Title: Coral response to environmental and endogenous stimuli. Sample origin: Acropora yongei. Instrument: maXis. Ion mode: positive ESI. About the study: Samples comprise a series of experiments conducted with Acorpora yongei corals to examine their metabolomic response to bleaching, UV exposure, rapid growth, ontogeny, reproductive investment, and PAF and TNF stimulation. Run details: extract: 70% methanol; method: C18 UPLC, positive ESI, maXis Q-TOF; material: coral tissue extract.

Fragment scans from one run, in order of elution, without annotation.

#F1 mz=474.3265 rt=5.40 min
<pre>
- 97.0293	8
- 97.1041	10
- 100.0752	9
- 105.0702	8
- 115.0379	9
- 117.0681	8
- 119.0857	8
- 123.0844	10
- 127.0346	13
- 127.0750	10
- 133.1012	8
- 147.1151	8
- 154.1194	8
- 155.1490	8
- 161.1314	8
- 179.1308	10
- 180.0856	8
- 199.0493	8
- 205.0234	9
- 219.2095	8
- 237.1624	8
- 239.0263	9
- 245.1542	9
- 247.2472	10
- 259.2396	8
- 261.2520	9
- 264.2707	8
- 276.2672	17
- 277.2815	17
- 287.1100	8
- 294.2788	100
- 295.2803	25
- 311.2353	9
- 408.7792	8
- 455.1972	11
- 472.1700	8
</pre>

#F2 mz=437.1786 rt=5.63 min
<pre>
- 105.0703	31
- 119.0869	40
- 123.0379	30
- 123.0799	36
- 133.0987	31
- 147.0451	34
- 157.0984	33
- 161.0946	30
- 175.1076	35
- 176.1124	37
- 189.0887	42
- 192.0999	30
- 195.0932	42
- 199.1081	32
- 220.9305	29
- 229.1582	32
- 239.0447	43
- 259.0851	39
- 279.2200	28
- 303.1230	100
- 305.1700	34
- 307.1409	53
- 311.0912	37
- 315.2187	39
- 344.8766	33
- 361.0690	30
- 361.2641	35
- 371.1330	30
- 375.1811	28
- 377.2346	32
- 378.1745	30
- 379.2357	43
- 387.3045	40
- 396.2184	32
- 398.3724	31
- 422.2878	31
</pre>

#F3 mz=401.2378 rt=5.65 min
<pre>
- 87.0787	30
- 119.0835	45
- 143.9986	59
- 151.0833	73
- 158.0727	35
- 171.1119	38
- 179.0854	59
- 179.8826	70
- 183.1214	84
- 209.0610	73
- 215.0365	55
- 215.1678	68
- 219.1062	71
- 231.0299	69
- 245.1136	54
- 246.0710	65
- 252.9396	100
- 258.0003	56
- 259.1043	59
- 270.9191	74
- 276.9004	42
- 278.0374	54
- 295.1745	50
- 296.9380	22
- 330.1395	36
- 332.0878	35
- 332.2220	51
- 334.2310	55
- 337.2466	31
- 343.0053	20
- 358.1592	28
- 359.1203	32
- 384.1502	48
- 386.9012	60
- 388.1980	40
</pre>

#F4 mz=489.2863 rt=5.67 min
<pre>
- 107.0840	67
- 115.0570	62
- 121.0592	76
- 125.0593	64
- 135.0805	79
- 137.0583	71
- 143.0877	57
- 157.1008	69
- 171.0207	71
- 175.1523	69
- 181.0830	76
- 188.0310	67
- 201.1548	57
- 213.0855	65
- 227.1081	57
- 230.0809	65
- 231.1326	58
- 232.9789	62
- 233.1247	82
- 235.0843	58
- 240.1783	56
- 250.1744	62
- 255.0582	61
- 255.0995	70
- 271.9189	74
- 279.1301	56
- 289.0790	67
- 357.1203	100
- 358.8373	58
- 367.2020	86
- 370.0869	64
- 375.2272	68
- 402.8095	65
- 411.2547	63
- 439.3050	58
- 487.2650	65
</pre>

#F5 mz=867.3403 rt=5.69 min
<pre>
- 129.0568	5
- 135.0043	3
- 139.0788	4
- 144.1061	4
- 184.0761	4
- 273.1447	4
- 283.1614	5
- 335.2105	3
- 383.1486	3
- 436.8645	4
- 437.1935	21
- 438.1986	7
- 439.2220	3
- 442.1171	3
- 452.2950	3
- 453.1647	100
- 453.2764	4
- 454.1700	34
- 455.1718	22
- 511.2225	4
- 513.3035	5
- 526.3392	4
- 607.3290	3
- 644.7252	3
- 665.4302	4
- 666.3237	4
- 768.4916	4
</pre>

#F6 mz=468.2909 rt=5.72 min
<pre>
- 104.1089	55
- 105.1131	19
- 124.1222	13
- 129.0592	14
- 131.0496	15
- 136.0609	17
- 177.9132	13
- 182.0541	14
- 182.0917	14
- 184.0718	100
- 191.1113	12
- 195.9896	14
- 197.1141	16
- 229.1194	13
- 250.1057	13
- 256.1277	16
- 258.1024	13
- 259.8966	16
- 262.9180	14
- 264.0681	12
- 283.2387	12
- 285.1040	14
- 285.2438	26
- 316.8786	15
- 332.6797	14
- 334.0314	15
- 341.0442	18
- 362.1141	13
- 365.2566	12
- 367.3362	13
- 374.1609	16
- 387.1524	16
- 413.9261	13
- 418.1558	14
- 438.2054	15
- 447.1534	15
</pre>

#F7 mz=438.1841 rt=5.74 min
<pre>
- 107.9716	70
- 121.0967	77
- 142.0258	65
- 146.9826	90
- 165.1233	68
- 177.0939	59
- 181.1155	100
- 184.9793	62
- 197.0666	93
- 200.0447	73
- 201.1694	54
- 217.9269	56
- 220.9398	62
- 225.0469	74
- 235.0862	62
- 235.1350	54
- 235.9628	56
- 239.1374	66
- 245.1202	56
- 248.9959	56
- 251.1296	83
- 258.1223	66
- 261.0787	78
- 271.2112	76
- 282.1145	68
- 285.1007	65
- 307.1902	60
- 311.1444	55
- 312.2863	65
- 313.0887	56
- 316.0961	76
- 349.1776	67
- 351.1830	61
- 351.2516	57
- 375.1818	62
- 419.3165	77
</pre>

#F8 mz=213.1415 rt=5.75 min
<pre>
- 91.0147	12
- 93.0696	25
- 97.0639	35
- 98.0715	11
- 105.0694	38
- 106.0774	18
- 107.0501	37
- 107.0847	40
- 108.0893	12
- 109.0659	24
- 111.0441	91
- 111.0803	17
- 112.0461	12
- 113.0626	10
- 115.0511	17
- 120.0991	13
- 121.0643	10
- 122.0774	13
- 123.0809	17
- 124.8415	10
- 125.0592	100
- 126.0618	18
- 129.0714	13
- 130.0790	20
- 131.0829	12
- 133.0712	10
- 135.0815	35
- 135.1201	13
- 136.0820	13
- 137.0613	32
- 138.0675	9
- 139.0745	53
- 145.1011	14
- 148.0901	10
- 153.1311	11
- 163.1141	9
</pre>

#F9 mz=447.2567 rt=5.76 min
<pre>
- 107.0100	5
- 109.1035	6
- 128.1045	5
- 139.0390	6
- 167.0699	6
- 183.0973	6
- 205.0890	5
- 225.0406	4
- 225.1213	4
- 233.1128	9
- 234.1608	5
- 235.1292	100
- 236.1318	17
- 237.1285	4
- 248.1297	4
- 248.1767	5
- 249.1715	4
- 253.1405	16
- 253.1772	5
- 254.1026	5
- 254.1429	11
- 263.1889	5
- 279.1637	4
- 288.1192	5
- 289.2079	5
- 293.3312	4
- 299.1990	5
- 307.1209	5
- 321.0367	5
- 326.2783	6
- 329.2074	5
- 334.8864	6
- 335.0503	6
- 364.2679	4
- 384.2012	4
- 389.1713	5
</pre>

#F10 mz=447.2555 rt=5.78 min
<pre>
- 104.1105	13
- 121.1007	16
- 131.0857	12
- 133.1031	18
- 149.1009	14
- 153.0217	14
- 163.1062	12
- 166.0653	16
- 171.1091	13
- 173.0488	15
- 179.0905	13
- 183.0297	13
- 193.1022	18
- 214.1063	19
- 214.9895	18
- 221.1108	17
- 229.0405	14
- 231.0901	13
- 235.1289	100
- 253.1419	45
- 274.1483	12
- 280.2749	13
- 287.1263	14
- 309.2018	15
- 313.2709	16
- 319.0992	18
- 325.1284	13
- 326.2669	36
- 333.1726	12
- 337.2864	14
- 354.2076	14
- 359.1727	15
- 368.0488	18
- 411.1398	15
- 419.1400	18
- 445.2585	12
</pre>

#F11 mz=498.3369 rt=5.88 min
<pre>
- 104.1075	16
- 107.9654	16
- 117.0704	16
- 124.9995	15
- 141.1259	15
- 184.0753	21
- 197.0916	15
- 215.1435	15
- 225.1254	14
- 239.1403	17
- 249.1653	18
- 253.1899	14
- 257.1510	16
- 258.0997	17
- 262.1117	16
- 266.2776	14
- 267.1696	17
- 272.7075	14
- 275.0426	16
- 283.1716	14
- 285.1375	17
- 295.1577	14
- 296.1330	14
- 308.2548	15
- 320.2599	14
- 325.1075	15
- 325.1398	19
- 326.3055	100
- 327.3053	22
- 329.2039	15
- 337.1410	16
- 338.2235	16
- 338.9046	15
- 353.1193	16
- 379.2434	15
- 479.3061	15
</pre>

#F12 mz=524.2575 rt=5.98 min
<pre>
- 97.0678	13
- 105.0697	31
- 106.0547	12
- 109.1049	15
- 119.0882	13
- 120.9666	84
- 127.0792	12
- 133.1006	12
- 145.9967	15
- 152.1146	13
- 164.0069	83
- 164.1244	12
- 167.0824	13
- 175.1548	14
- 176.9980	21
- 181.1310	16
- 205.1884	16
- 211.1260	12
- 228.9832	13
- 277.1749	13
- 295.0921	12
- 338.6913	14
- 343.1886	12
- 344.1912	15
- 353.1708	16
- 361.2715	100
- 362.2734	20
- 383.2556	85
- 384.2602	21
- 385.2595	17
- 401.2782	14
- 440.0349	12
- 479.1818	14
- 481.2322	86
- 481.2963	18
- 482.2329	46
</pre>
